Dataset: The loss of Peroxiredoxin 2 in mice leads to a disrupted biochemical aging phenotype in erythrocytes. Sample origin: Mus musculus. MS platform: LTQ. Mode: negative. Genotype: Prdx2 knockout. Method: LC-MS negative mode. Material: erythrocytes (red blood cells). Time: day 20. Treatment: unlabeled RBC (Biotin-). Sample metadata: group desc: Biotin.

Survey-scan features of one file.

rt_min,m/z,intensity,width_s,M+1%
6.24,204.2,4.6e3,8,-
6.24,919.3,3.3e3,4,-
6.24,812.6,3.2e3,5,-
6.24,681.5,3.2e3,5,-
6.24,508.7,3.1e3,7,-
6.24,421.6,2.9e3,5,-
6.24,452.4,2.6e3,3,-
6.24,641.1,2.2e3,4,-
6.24,110.2,2.0e3,9,-
6.25,588.6,1.2e4,4,-
6.25,505.5,8.6e3,3,-
6.25,463.7,7.3e3,2,-
6.25,901.9,7.2e3,4,-
6.25,360.4,5.0e3,2,-
6.25,302.4,4.6e3,5,-
6.25,677.5,4.5e3,2,-
6.25,358.3,4.4e3,2,-
6.25,609.9,4.1e3,3,-
6.25,802.6,3.9e3,3,-
6.25,920.2,3.7e3,3,-
6.25,335.4,3.5e3,5,-
6.25,710.1,3.5e3,6,-
6.25,542.0,3.4e3,4,-
6.25,310.2,3.2e3,4,-
6.25,262.3,3.2e3,7,-
6.25,534.5,2.9e3,3,-
6.25,439.1,2.7e3,5,-
6.25,393.8,2.6e3,7,-
6.25,670.0,2.4e3,3,-
6.25,730.2,2.0e3,3,-
6.26,373.0,1.4e4,5,-
6.26,506.4,1.3e4,5,-
6.26,398.8,1.1e4,6,-
6.26,847.2,9.1e3,5,-
6.26,415.5,8.7e3,2,-
6.26,660.7,7.3e3,3,32
6.26,366.5,6.6e3,19,-
6.26,721.4,6.2e3,3,-
6.26,413.7,4.1e3,3,-
6.26,521.5,4.0e3,4,-
6.26,385.7,3.7e3,5,-
6.26,840.1,3.6e3,6,-
6.26,468.6,3.3e3,5,-
6.26,680.4,2.8e3,2,-
6.26,479.6,2.8e3,4,-
6.26,349.3,2.5e3,3,-
6.26,904.8,2.0e3,5,-
6.26,623.7,1.7e3,5,-
6.26,710.7,1.7e3,3,-
6.26,662.6,7.0e3,1,-
6.26,883.2,6.7e3,2,-
6.26,441.2,6.5e3,4,-
6.26,732.6,4.5e3,3,-
6.26,842.2,4.5e3,4,-
6.26,637.6,4.3e3,6,-
6.26,497.4,2.6e3,4,-
6.26,813.7,1.7e3,5,-
6.27,162.2,1.2e4,32,-
6.27,807.8,6.6e3,2,-
6.27,426.4,6.5e3,2,-
6.27,736.3,5.9e3,5,-
6.27,344.1,5.6e3,2,-
6.27,442.4,4.9e3,4,-
6.27,608.5,3.4e3,2,-
6.27,396.3,3.2e3,2,-
6.27,455.4,3.0e3,5,-
6.27,350.4,2.9e3,3,-
6.27,383.7,2.9e3,3,-
6.27,633.7,2.1e3,1,-
6.28,425.3,1.1e4,2,-
6.28,816.3,2.9e3,4,-
6.28,805.5,2.2e3,2,-
6.29,240.2,4.5e3,2,-
6.29,326.3,4.0e3,5,-
6.29,465.1,3.5e3,3,-
6.29,492.6,1.9e3,6,-
6.29,276.2,3.2e3,4,-
6.29,236.2,2.9e3,5,-
6.29,888.2,1.8e3,3,-
6.30,372.0,4.8e3,4,-
6.30,414.5,4.0e3,7,-
6.30,427.8,3.5e3,5,-
6.30,296.3,3.5e3,9,-
6.30,343.4,2.9e3,2,-
6.30,737.6,2.1e3,3,-
6.31,439.7,2.8e3,3,-
6.31,408.6,2.7e3,6,-
6.31,370.4,1.9e3,6,-
6.31,440.6,8.2e3,3,-
6.31,356.7,8.2e3,9,-
6.31,329.2,7.4e3,5,-
6.31,140.3,3.7e3,11,-
6.31,429.6,3.3e3,4,-
6.31,387.0,2.9e3,9,-
6.31,287.3,2.5e3,4,-
6.31,490.8,2.1e3,3,-
6.31,783.7,1.7e3,3,-
6.31,455.7,1.5e3,3,-
6.32,328.3,7.5e3,3,-
6.32,418.4,6.7e3,4,-
6.32,391.0,2.7e3,4,-
6.32,546.4,2.6e3,5,-
6.32,513.8,2.3e3,2,-
6.32,524.3,2.3e3,4,-
6.32,434.2,2.3e3,4,-
6.32,480.8,2.2e3,4,-
6.32,454.8,2.0e3,2,-
6.32,436.6,1.9e3,6,-
6.32,452.8,1.9e3,3,-
6.32,389.8,1.9e3,4,-
6.32,575.4,1.6e3,3,-
6.32,824.6,1.4e3,3,-
6.33,219.2,1.5e4,5,-
6.33,378.5,4.0e3,7,-
6.33,224.2,3.8e3,3,-
6.33,416.1,3.6e3,3,-
6.33,868.4,3.0e3,2,-
6.33,308.3,2.6e3,2,-
6.33,433.0,2.5e3,2,-
6.33,489.7,2.4e3,3,-
6.33,322.5,2.2e3,3,-
6.33,478.0,2.1e3,6,-
6.33,488.7,2.1e3,6,-
6.33,856.7,1.8e3,3,-
6.34,233.1,7.6e3,2,-
6.34,338.3,4.6e3,2,-
6.34,441.5,4.1e3,2,-
6.34,384.6,3.7e3,3,-
6.34,376.5,3.7e3,5,-
6.34,442.8,3.5e3,3,-
6.34,314.3,3.5e3,7,-
6.34,302.2,3.1e3,5,-
6.34,468.1,2.9e3,8,-
6.34,607.7,2.3e3,3,-
6.34,443.6,2.2e3,6,-
6.34,542.6,2.0e3,3,-
6.34,482.1,1.9e3,5,-
6.34,434.6,1.9e3,2,-
6.34,512.8,1.7e3,4,-
6.34,527.2,1.7e3,3,-
6.34,515.1,1.7e3,1,-
6.34,432.2,1.5e3,3,-
6.34,418.6,5.9e3,3,-
6.34,245.1,5.3e3,10,-
6.34,315.0,5.1e3,3,-
6.34,431.0,2.6e3,3,-
6.34,586.5,2.0e3,7,-
6.34,530.5,1.9e3,3,-
6.34,458.7,1.9e3,3,-
6.34,336.7,1.9e3,6,-
6.34,565.5,1.8e3,5,-
6.35,372.3,6.5e3,6,-
6.35,428.7,4.5e3,2,-
6.35,379.4,4.1e3,3,-
6.35,345.8,4.0e3,3,-
6.35,474.4,3.6e3,4,-
6.35,156.2,3.5e3,17,-
6.35,484.5,3.0e3,6,-
6.35,351.4,2.8e3,3,-
6.35,702.9,2.2e3,2,-
6.35,292.2,2.0e3,9,-
6.35,651.6,1.9e3,3,-
6.35,355.3,1.7e3,3,-
6.35,825.5,1.7e3,3,-
6.36,251.0,9.4e3,6,-
6.36,275.1,3.6e3,5,-
6.36,448.5,3.6e3,2,-
6.36,516.6,2.1e3,2,-
6.36,499.9,1.8e3,3,-
6.36,421.6,1.8e3,3,-
6.36,626.2,1.8e3,3,-
6.36,411.5,1.7e3,5,-
6.36,252.5,1.3e4,7,-
6.36,417.0,4.7e3,3,-
6.36,447.6,3.8e3,3,-
6.36,415.1,3.2e3,2,-
6.36,343.3,2.9e3,6,-
6.36,502.0,2.7e3,6,53
6.36,287.6,2.4e3,3,-
6.36,276.1,2.2e3,3,-
6.36,486.4,1.9e3,4,-
6.36,376.0,1.9e3,4,-
6.36,605.9,1.6e3,1,-
6.36,874.0,1.6e3,3,-
6.36,543.3,1.6e3,2,-
6.37,461.3,3.7e3,4,-
6.37,310.4,2.9e3,9,-
6.37,473.1,2.4e3,6,-
6.37,361.0,2.2e3,3,-
6.37,453.7,2.0e3,4,-
6.37,596.1,1.9e3,4,-
6.37,290.3,1.9e3,4,-
6.37,494.7,1.9e3,5,-
6.37,686.2,1.7e3,2,-
6.37,618.4,1.6e3,5,-
6.37,557.7,1.5e3,3,-
6.37,465.7,1.4e3,1,-
6.38,328.8,1.2e4,3,-
6.38,418.0,5.0e3,2,-
6.38,461.8,3.7e3,2,-
6.38,359.1,3.0e3,3,-
6.38,471.6,2.6e3,4,-
6.38,469.5,2.3e3,5,-
6.38,889.2,2.0e3,2,-
6.38,660.1,1.6e3,1,-
6.38,308.4,1.5e3,3,-
6.38,522.7,1.5e3,7,-
6.39,302.5,5.3e3,3,-
6.39,300.2,4.9e3,6,-
6.39,398.6,3.8e3,4,-
6.39,234.2,3.4e3,9,-
6.39,648.5,2.7e3,2,-
6.39,523.9,2.6e3,4,-
6.39,612.5,2.2e3,5,-
6.39,434.1,1.4e3,3,-
6.39,675.6,1.3e3,1,-
6.39,274.2,4.2e3,8,-
6.39,315.9,3.5e3,5,-
6.39,439.7,3.2e3,3,-
6.39,446.0,3.1e3,5,-
6.39,371.7,2.8e3,3,-
6.39,441.8,2.6e3,4,-
6.39,490.5,2.3e3,2,-
6.39,426.1,2.2e3,2,-
6.40,273.1,3.5e3,6,-
6.40,574.5,3.1e3,2,-
6.40,433.7,2.9e3,3,-
6.40,341.0,2.8e3,3,-
6.40,464.9,2.5e3,2,-
6.40,570.7,2.3e3,4,-
6.40,625.5,1.8e3,4,-
6.40,457.0,1.8e3,3,-
6.40,455.9,1.7e3,4,-
6.40,507.6,1.6e3,2,-
6.41,401.0,8.2e3,6,-
6.41,212.2,7.8e3,10,-
6.41,250.6,7.4e3,9,-
6.41,430.5,2.4e3,3,-
6.41,348.2,2.3e3,3,-
6.41,500.4,2.1e3,6,-
6.41,445.0,2.0e3,11,-
6.41,452.7,1.9e3,6,-
6.41,289.3,1.8e3,3,-
6.41,540.8,1.8e3,4,-
6.41,443.9,1.7e3,3,-
6.41,535.7,1.6e3,7,-
6.41,685.7,1.5e3,2,-
6.41,485.9,1.5e3,2,-
6.41,392.5,1.5e3,2,-
6.41,508.9,1.5e3,6,-
6.41,571.5,1.5e3,3,-
6.41,550.6,1.4e3,4,-
6.41,259.0,1.3e4,12,23
6.41,251.4,5.3e3,5,-
6.41,460.9,4.8e3,3,-
6.41,379.8,3.4e3,3,-
6.41,476.8,1.9e3,4,-
6.41,515.2,1.8e3,5,-
6.41,501.6,1.7e3,4,-
6.41,438.5,1.6e3,4,-
6.42,216.2,2.6e3,5,-
6.42,413.5,2.4e3,4,-
6.42,337.2,2.0e3,5,-
6.42,484.7,2.0e3,9,-
6.42,466.7,1.8e3,5,-
6.42,509.9,1.7e3,2,-
6.42,454.7,1.6e3,2,-
6.42,377.0,1.5e3,6,-
6.43,481.8,2.4e3,3,-
6.43,412.8,2.1e3,3,-
6.43,450.0,2.0e3,4,-
6.43,481.0,1.7e3,3,-
6.43,749.7,1.5e3,4,-
6.43,538.7,1.5e3,5,-
6.43,456.6,1.5e3,8,-
6.43,337.8,1.5e3,5,-
6.43,521.5,1.3e3,4,-
6.44,258.5,7.3e3,2,-
6.44,266.4,3.5e3,7,-
6.44,495.6,2.7e3,3,46
6.44,342.4,2.4e3,6,-
6.44,478.7,2.4e3,4,51
6.44,263.3,1.9e3,3,-
6.44,565.7,1.9e3,3,-
6.44,426.7,1.8e3,7,-
6.44,448.7,1.8e3,3,-
6.44,341.4,1.6e3,3,-
6.44,498.7,1.6e3,7,-
6.44,640.8,1.5e3,2,-
6.44,737.7,1.5e3,6,-
6.44,437.6,1.4e3,3,-
6.44,401.7,1.4e3,9,-
6.44,362.6,2.7e3,9,-
6.44,410.5,2.0e3,3,-
6.44,517.8,1.6e3,2,-
6.44,420.6,1.5e3,5,-
6.44,475.7,1.4e3,7,-
6.45,402.8,2.7e3,3,-
6.45,374.8,2.0e3,6,-
6.45,623.6,1.7e3,2,-
6.45,532.2,1.6e3,3,30
6.45,359.6,1.4e3,4,-
6.45,631.8,1.4e3,4,-
6.46,427.6,2.1e3,9,-
6.46,433.7,2.0e3,2,-
6.46,321.5,1.8e3,7,-
6.46,584.7,1.7e3,7,-
6.46,395.4,1.6e3,4,-
6.46,380.1,1.6e3,10,-
6.46,324.2,1.6e3,2,-
6.46,519.6,1.5e3,2,-
6.46,459.7,1.4e3,4,-
6.46,636.1,1.4e3,3,-
6.46,613.5,1.4e3,3,-
6.46,350.7,2.8e3,12,-
6.46,379.1,2.6e3,6,-
6.46,488.5,2.4e3,2,-
6.46,268.3,2.1e3,5,-
6.46,385.0,1.8e3,6,-
6.46,444.7,1.7e3,8,-
6.46,382.5,1.5e3,5,-
6.47,470.1,2.0e3,3,-
6.47,338.7,1.9e3,2,-
6.47,402.2,1.5e3,3,-
6.47,446.0,1.3e3,4,-
6.48,416.4,2.2e3,9,-
6.48,340.6,1.7e3,3,-
6.48,462.4,1.5e3,3,-
6.48,500.8,1.4e3,5,-
6.48,634.5,1.3e3,5,-
6.49,350.2,2.4e3,4,-
6.49,240.1,1.7e3,4,-
6.49,495.5,1.6e3,3,-
6.49,458.3,2.1e3,3,-
6.49,396.3,1.3e3,7,-
6.49,331.8,1.3e3,4,-
6.50,482.7,1.5e3,4,-
6.50,461.8,1.4e3,3,-
6.51,251.1,4.5e3,8,-
6.51,248.2,1.9e3,3,-
6.51,560.4,1.7e3,5,-
6.51,469.1,1.5e3,3,-
6.51,315.0,2.5e3,5,-
6.51,332.8,2.4e3,5,-
6.51,400.0,2.3e3,2,-
6.51,204.4,2.0e3,6,-
6.51,424.7,1.4e3,3,-
6.52,334.8,1.8e3,6,-
6.52,368.7,1.6e3,2,-
6.52,289.2,1.6e3,4,-
6.52,436.3,1.5e3,3,-
6.52,530.3,1.4e3,2,-
6.53,302.1,2.0e3,3,-
6.53,627.3,1.8e3,3,-
6.53,325.4,1.7e3,6,-
6.53,486.2,1.4e3,3,-
6.54,339.5,2.3e3,7,-
6.54,404.5,1.8e3,2,-
6.54,520.8,1.5e3,6,-
6.54,272.3,1.5e3,4,-
6.54,288.4,1.9e3,3,-
6.54,343.2,1.5e3,5,-
6.54,383.3,1.3e3,4,-
6.54,548.8,1.3e3,4,38
6.55,400.7,1.9e3,7,-
6.55,398.9,1.6e3,5,-
6.56,338.6,2.0e3,4,-
6.57,289.0,1.6e3,3,-
6.57,330.3,2.1e3,10,-
6.57,476.5,1.7e3,4,-
6.58,351.2,3.1e3,5,-
6.58,287.3,1.9e3,12,-
6.58,313.0,1.8e3,5,-
6.59,251.5,2.1e3,4,-
6.59,331.4,1.7e3,2,-
6.59,492.3,1.6e3,3,-
6.60,294.6,1.4e3,6,-
6.60,334.5,2.3e3,3,-
6.60,264.3,1.7e3,9,-
6.60,314.9,1.5e3,2,-
6.63,280.3,1.8e3,9,-
6.63,258.3,1.8e3,3,-
6.63,350.7,1.4e3,4,-
6.66,309.2,1.7e3,2,-
6.66,314.6,1.7e3,6,-
6.67,272.6,1.4e3,5,-
6.71,326.9,1.8e3,8,-
6.72,356.8,1.4e3,2,-
6.72,266.5,1.4e3,7,-
6.73,329.1,2.2e3,8,-
6.74,267.2,2.1e3,21,-
6.76,274.1,1.4e3,6,-
6.77,330.8,1.7e3,10,-
6.78,294.9,1.7e3,5,-
6.78,315.3,1.5e3,6,-
6.79,280.7,2.8e3,5,-
6.79,106.3,1.0e4,4,-
6.81,311.3,1.5e3,7,-
6.81,258.3,1.4e3,8,-
6.82,499.7,1.3e3,3,-
